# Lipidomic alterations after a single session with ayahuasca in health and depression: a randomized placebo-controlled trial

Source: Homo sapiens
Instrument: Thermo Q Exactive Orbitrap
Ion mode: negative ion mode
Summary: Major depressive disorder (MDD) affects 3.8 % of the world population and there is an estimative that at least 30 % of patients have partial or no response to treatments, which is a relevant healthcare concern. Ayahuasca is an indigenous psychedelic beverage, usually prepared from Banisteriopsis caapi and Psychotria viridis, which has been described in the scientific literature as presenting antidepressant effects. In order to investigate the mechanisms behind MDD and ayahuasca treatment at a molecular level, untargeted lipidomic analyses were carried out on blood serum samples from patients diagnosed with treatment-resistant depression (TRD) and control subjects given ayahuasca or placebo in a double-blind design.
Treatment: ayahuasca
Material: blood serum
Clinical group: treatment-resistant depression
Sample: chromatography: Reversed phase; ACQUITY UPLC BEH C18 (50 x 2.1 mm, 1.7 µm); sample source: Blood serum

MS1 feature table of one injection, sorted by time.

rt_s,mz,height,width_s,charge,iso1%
812,698.9884,1.7e5,13,-,-
813,473.2753,4.6e5,12,-,-
813,854.9755,3.9e5,16,-,-
813,594.3128,3.4e5,10,-,-
813,451.2103,3.3e5,7,-,-
813,753.5663,2.7e5,6,-,-
813,403.1969,2.6e5,7,-,-
813,536.2714,2.6e5,18,-,-
813,494.2244,2.6e5,14,-,-
813,389.2180,2.5e5,12,-,-
813,475.2545,2.5e5,10,-,-
813,359.2078,2.4e5,12,-,-
813,561.3273,2.0e5,9,-,-
813,341.1965,1.9e5,9,-,-
813,559.3485,1.6e5,7,-,-
813,405.2128,1.5e5,9,-,-
814,503.2862,2.8e5,10,-,-
814,433.2440,2.5e5,12,-,-
814,459.2597,2.4e5,13,-,-
814,415.1969,2.0e5,12,-,-
814,373.2230,1.8e5,10,-,-
814,475.2910,1.7e5,4,-,-
814,361.2229,1.4e5,15,-,-
814,327.1444,1.3e5,7,-,-
815,343.1759,2.0e5,13,-,-
815,141.0614,1.6e5,18,-,-
815,299.1500,3.6e5,9,-,-
815,489.2705,3.1e5,15,-,-
815,403.2334,2.6e5,9,-,-
815,517.3010,2.3e5,6,-,-
815,543.2832,2.0e5,10,-,-
815,682.0116,1.9e5,7,-,-
815,547.3123,1.7e5,8,-,-
815,333.1917,1.5e5,14,-,-
815,299.1864,1.5e5,13,-,-
815,245.1029,1.5e5,11,-,-
815,575.3421,1.3e5,4,-,-
815,379.9882,1.2e5,5,-,-
816,389.1816,2.9e5,14,-,-
816,452.2140,2.4e5,10,-,-
816,508.2401,1.8e5,8,-,-
816,445.2079,1.7e5,6,-,-
816,345.1919,1.4e5,7,-,-
816,132.9234,1.4e5,10,-,-
816,477.3073,1.4e5,7,-,-
816,627.0174,1.3e5,11,-,-
817,371.2074,2.5e5,13,-,-
817,216.9826,2.4e5,9,-,-
817,401.1813,2.0e5,8,-,-
817,391.1976,2.0e5,7,-,-
817,155.1076,1.5e5,6,-,-
817,122.0328,1.3e5,4,-,-
818,433.2079,2.4e5,13,-,-
818,216.9756,1.4e5,11,-,-
818,145.0869,1.3e5,19,-,-
818,141.0111,3.5e5,9,-,-
818,413.2183,1.3e5,6,-,-
819,467.3120,1.9e5,4,-,-
819,301.1656,1.7e5,12,-,-
819,255.1236,1.4e5,4,-,-
819,361.9796,1.3e5,6,-,-
819,347.1708,1.2e5,7,-,-
820,459.0005,1.5e5,4,-,-
820,630.9580,1.4e5,4,-,-
820,473.2385,1.4e5,9,-,-
821,125.9002,3.4e5,8,-,-
821,136.8630,3.2e5,13,-,-
821,204.9933,1.3e5,15,-,-
821,165.0557,1.0e5,7,-,-
821,241.0384,9.9e4,5,-,-
821,153.0920,9.8e4,10,-,-
821,385.2225,9.1e4,4,-,-
821,125.8995,4.3e5,5,-,-
821,247.0135,2.2e5,10,-,-
821,229.1440,1.6e5,5,-,-
821,461.3119,1.0e5,7,-,-
821,158.9889,9.5e4,11,-,-
821,303.2328,9.0e4,6,-,-
822,141.0622,1.5e5,5,-,-
822,224.0232,1.5e5,9,-,-
822,387.1659,1.1e5,6,-,-
823,141.0115,3.5e5,16,-,-
823,227.0527,1.1e5,7,-,-
823,173.0037,9.0e4,4,-,-
824,174.0019,3.8e5,5,-,-
824,141.0122,2.4e5,8,-,-
824,383.9832,2.0e5,7,-,-
824,141.0247,1.4e5,10,-,-
824,213.0154,1.4e5,9,-,-
824,313.1291,7.5e4,6,-,-
824,173.0817,2.9e5,7,-,-
824,387.0259,2.5e5,5,-,-
824,202.9967,2.5e5,9,-,-
824,171.0274,1.9e5,5,-,-
824,230.0280,1.5e5,7,-,-
824,417.2493,1.4e5,8,-,-
824,423.1789,1.0e5,7,-,-
824,198.1134,7.6e4,7,-,-
824,341.1960,7.4e4,5,-,-
825,215.0099,3.7e5,33,-,-
825,127.8972,1.5e5,13,-,-
825,139.0070,1.1e5,8,-,-
826,358.9343,3.6e5,5,-,-
826,434.9198,2.5e5,5,-,-
826,516.9226,1.5e5,5,-,-
826,298.2469,1.1e5,5,-,-
826,674.9118,1.1e5,4,-,-
827,352.9172,3.2e5,6,-,-
827,178.9631,2.7e5,7,-,-
827,282.9480,1.8e5,4,-,-
827,178.9506,1.8e5,4,-,-
827,260.9537,1.2e5,4,-,-
827,592.9097,1.1e5,5,-,-
827,200.9450,4.6e5,7,-,-
827,440.9374,1.5e5,5,-,-
827,146.9598,1.4e5,7,-,-
827,111.0200,9.4e4,8,-,-
827,201.1497,7.8e4,4,-,-
828,282.2519,1.0e5,13,-,-
828,294.1791,8.8e4,6,-,-
828,260.8735,7.4e4,5,-,-
829,148.9701,3.1e5,13,-,-
829,147.9629,1.6e5,13,-,-
829,385.1866,9.5e4,7,-,-
830,201.9969,8.4e4,4,-,-
830,311.2955,7.5e4,7,-,-
830,253.1556,7.5e4,10,-,-
830,225.7958,9.7e4,6,-,-
830,280.2364,7.7e4,8,-,-
831,311.2232,7.7e4,3,-,-
832,223.7982,1.5e5,7,-,-
832,866.5917,9.6e4,10,-,-
832,345.1917,9.0e4,7,-,-
832,238.9895,8.2e4,4,-,-
835,261.1343,7.9e4,8,-,-
835,449.0978,7.8e4,4,-,-
